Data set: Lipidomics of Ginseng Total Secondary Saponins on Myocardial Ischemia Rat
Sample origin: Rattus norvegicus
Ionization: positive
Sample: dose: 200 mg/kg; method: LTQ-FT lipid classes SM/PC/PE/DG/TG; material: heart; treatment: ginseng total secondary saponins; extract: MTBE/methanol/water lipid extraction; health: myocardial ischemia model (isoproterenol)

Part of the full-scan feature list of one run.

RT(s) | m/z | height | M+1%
199 | 679.511 | 3.4e4 | 39
199 | 701.493 | 2.5e4 | 32
204 | 814.577 | 3.6e4 | 43
204 | 792.595 | 1.7e4 | 47
235 | 415.169 | 9.7e3 | -
333 | 590.237 | 1.8e4 | 35
383 | 701.492 | 1.5e4 | -
384 | 594.160 | 3.5e4 | 34
384 | 814.577 | 1.7e4 | 41
392 | 584.397 | 9.0e4 | 23
392 | 589.352 | 4.1e4 | 20
392 | 594.307 | 1.5e4 | -
392 | 567.371 | 1.0e4 | -
393 | 616.176 | 1.0e4 | -
398 | 814.577 | 1.1e4 | 54
404 | 648.407 | 4.9e4 | 39
404 | 625.251 | 1.6e4 | -
404 | 631.380 | 1.5e4 | -
404 | 658.317 | 1.4e4 | -
404 | 663.272 | 1.3e4 | 35
404 | 641.291 | 1.2e4 | -
405 | 603.269 | 3.9e4 | 33
405 | 653.362 | 2.2e4 | 40
405 | 620.295 | 2.0e4 | -
413 | 814.577 | 1.9e4 | 48
414 | 542.324 | 3.2e4 | 24
414 | 701.492 | 1.6e4 | 33
418 | 468.308 | 1.3e4 | -
418 | 619.285 | 1.3e4 | -
419 | 500.277 | 8.3e4 | 32
419 | 614.329 | 4.2e4 | 31
419 | 662.329 | 2.1e4 | -
419 | 518.324 | 1.8e4 | -
419 | 597.303 | 1.4e4 | -
419 | 522.259 | 1.2e4 | -
421 | 638.329 | 2.0e5 | 29
421 | 679.511 | 1.8e4 | -
421 | 524.277 | 1.2e4 | -
422 | 621.303 | 5.1e4 | 34
422 | 643.285 | 4.7e4 | 27
424 | 495.327 | 1.0e4 | -
426 | 570.283 | 4.4e4 | 36
426 | 522.282 | 1.4e4 | -
429 | 546.282 | 4.9e4 | 24
430 | 614.330 | 1.2e4 | -
430 | 416.337 | 1.1e4 | -
431 | 718.469 | 1.6e4 | -
434 | 686.349 | 1.5e4 | -
434 | 669.323 | 1.4e4 | -
434 | 676.438 | 1.1e5 | 34
434 | 659.411 | 3.6e4 | 40
434 | 681.393 | 3.6e4 | 39
434 | 664.367 | 1.4e4 | -
434 | 642.385 | 1.3e4 | -
434 | 691.304 | 1.1e4 | -
436 | 494.324 | 4.4e4 | 30
436 | 482.324 | 1.1e4 | -
437 | 416.268 | 2.4e5 | 18
437 | 421.223 | 4.6e4 | -
437 | 526.314 | 3.7e4 | -
437 | 630.192 | 3.7e4 | -
437 | 690.249 | 3.2e4 | -
437 | 509.288 | 2.3e4 | -
437 | 433.294 | 2.1e4 | -
437 | 831.528 | 1.8e4 | -
437 | 671.218 | 1.5e4 | -
437 | 546.283 | 1.2e4 | -
437 | 443.205 | 1.2e4 | -
439 | 478.322 | 3.6e4 | 32
440 | 691.252 | 1.5e4 | -
441 | 460.294 | 1.7e5 | 26
441 | 465.249 | 3.8e4 | -
444 | 568.339 | 1.1e6 | 34
444 | 590.322 | 5.7e4 | -
445 | 504.320 | 8.0e4 | -
445 | 542.321 | 6.1e4 | -
446 | 544.322 | 3.3e4 | -
447 | 520.340 | 1.1e6 | 31
447 | 1063.672 | 9.3e4 | -
447 | 566.321 | 6.6e4 | -
447 | 544.339 | 3.6e6 | 28
447 | 1087.673 | 1.4e5 | 55
447 | 548.346 | 9.6e4 | -
447 | 526.279 | 6.0e4 | -
448 | 1069.626 | 2.7e5 | 62
448 | 592.372 | 7.3e4 | -
448 | 548.275 | 5.9e4 | -
448 | 512.416 | 5.9e4 | -
449 | 1051.578 | 3.5e5 | 79
449 | 556.441 | 8.0e4 | -
449 | 544.306 | 2.1e4 | -
450 | 526.293 | 2.4e6 | 27
450 | 636.398 | 1.2e5 | -
450 | 527.283 | 2.8e4 | -
452 | 1027.578 | 5.7e5 | 54
452 | 478.293 | 2.3e5 | -
452 | 1045.625 | 1.8e5 | 49
452 | 979.578 | 1.3e5 | -
452 | 680.425 | 7.0e4 | -
453 | 502.293 | 2.5e6 | -
453 | 544.370 | 1.6e4 | -
456 | 1003.578 | 6.6e5 | 49
456 | 503.296 | 6.2e5 | 12
456 | 524.275 | 8.7e4 | -
456 | 520.340 | 9.1e5 | 32
456 | 1021.625 | 7.7e4 | -
456 | 502.308 | 1.9e4 | -
457 | 526.279 | 2.3e4 | -
458 | 1051.579 | 6.5e4 | 58
458 | 566.322 | 2.7e4 | -
458 | 542.321 | 2.0e4 | -
463 | 570.355 | 2.8e5 | 29
463 | 478.293 | 1.0e5 | 17
463 | 979.578 | 5.6e4 | 35
464 | 502.281 | 3.8e4 | -
464 | 690.250 | 2.5e4 | -
465 | 1029.595 | 4.7e4 | 67
466 | 528.308 | 8.0e5 | 28
466 | 550.290 | 3.0e4 | -
466 | 496.327 | 1.8e4 | -
467 | 876.482 | 2.6e4 | 42
467 | 687.442 | 2.1e4 | -
467 | 630.192 | 2.0e4 | -
468 | 496.340 | 7.6e5 | 26
469 | 704.469 | 4.1e4 | -
469 | 466.293 | 1.8e4 | -
470 | 518.322 | 2.3e4 | -
471 | 546.355 | 1.5e5 | 32
471 | 485.287 | 2.5e4 | -
471 | 679.511 | 1.0e4 | -
471 | 502.314 | 1.0e4 | -
475 | 454.293 | 3.7e4 | -
476 | 504.308 | 5.2e4 | 29
476 | 528.330 | 2.6e4 | -
476 | 511.303 | 2.4e4 | -
478 | 498.345 | 2.0e4 | -
478 | 570.355 | 8.0e4 | 24
478 | 496.328 | 6.1e4 | -
479 | 496.318 | 1.4e4 | -
480 | 496.350 | 1.3e4 | -
481 | 991.672 | 1.3e5 | 58
481 | 1013.655 | 2.7e4 | -
482 | 496.339 | 2.8e6 | 25
482 | 518.322 | 2.1e5 | 20
482 | 1017.688 | 5.3e4 | -
482 | 949.625 | 5.2e4 | 44
482 | 1023.641 | 3.3e4 | -
482 | 546.356 | 2.4e4 | -
482 | 497.331 | 2.0e4 | -
484 | 550.290 | 2.1e4 | -
485 | 528.308 | 2.9e5 | 29
485 | 981.593 | 4.4e4 | -
485 | 545.340 | 2.2e4 | -
487 | 522.355 | 9.8e5 | 29
487 | 454.293 | 2.5e5 | 23
487 | 975.641 | 5.5e4 | 47
487 | 907.578 | 4.4e4 | -
487 | 476.275 | 3.5e4 | -
488 | 548.352 | 1.3e4 | -
489 | 544.337 | 7.8e4 | -
491 | 425.214 | 1.2e4 | -
492 | 480.308 | 1.8e5 | -
492 | 554.324 | 3.9e4 | -
492 | 814.578 | 1.8e4 | -
492 | 679.511 | 1.8e4 | -
492 | 792.594 | 1.5e4 | -
493 | 442.293 | 4.3e4 | -
493 | 425.266 | 3.7e4 | -
494 | 701.493 | 1.1e4 | -
495 | 688.520 | 1.5e4 | -
496 | 572.371 | 1.6e5 | 31
498 | 644.493 | 2.6e4 | -
500 | 732.501 | 2.7e4 | -
500 | 522.342 | 1.8e4 | 40
501 | 530.324 | 1.1e6 | 26
501 | 556.442 | 5.1e4 | -
501 | 892.513 | 3.4e4 | -
501 | 600.467 | 2.7e4 | -
502 | 552.306 | 5.6e4 | -
502 | 482.360 | 4.7e4 | -
502 | 512.415 | 4.0e4 | -
502 | 1059.641 | 3.5e4 | -
502 | 548.371 | 4.9e4 | -
502 | 444.299 | 3.6e4 | -
502 | 1009.626 | 2.6e4 | -
502 | 517.371 | 2.3e4 | -
503 | 480.308 | 1.5e5 | 25
504 | 468.390 | 3.7e4 | -
504 | 473.344 | 1.8e4 | -
506 | 444.299 | 2.5e4 | -
506 | 502.291 | 1.9e4 | -
507 | 429.319 | 1.6e4 | -
509 | 403.233 | 1.4e5 | 20
509 | 488.325 | 9.9e4 | 24
509 | 425.215 | 6.2e4 | -
509 | 506.324 | 2.5e4 | -
509 | 420.259 | 1.8e4 | -
509 | 440.313 | 1.6e4 | -
509 | 526.293 | 1.1e4 | -
510 | 644.207 | 1.4e5 | 32
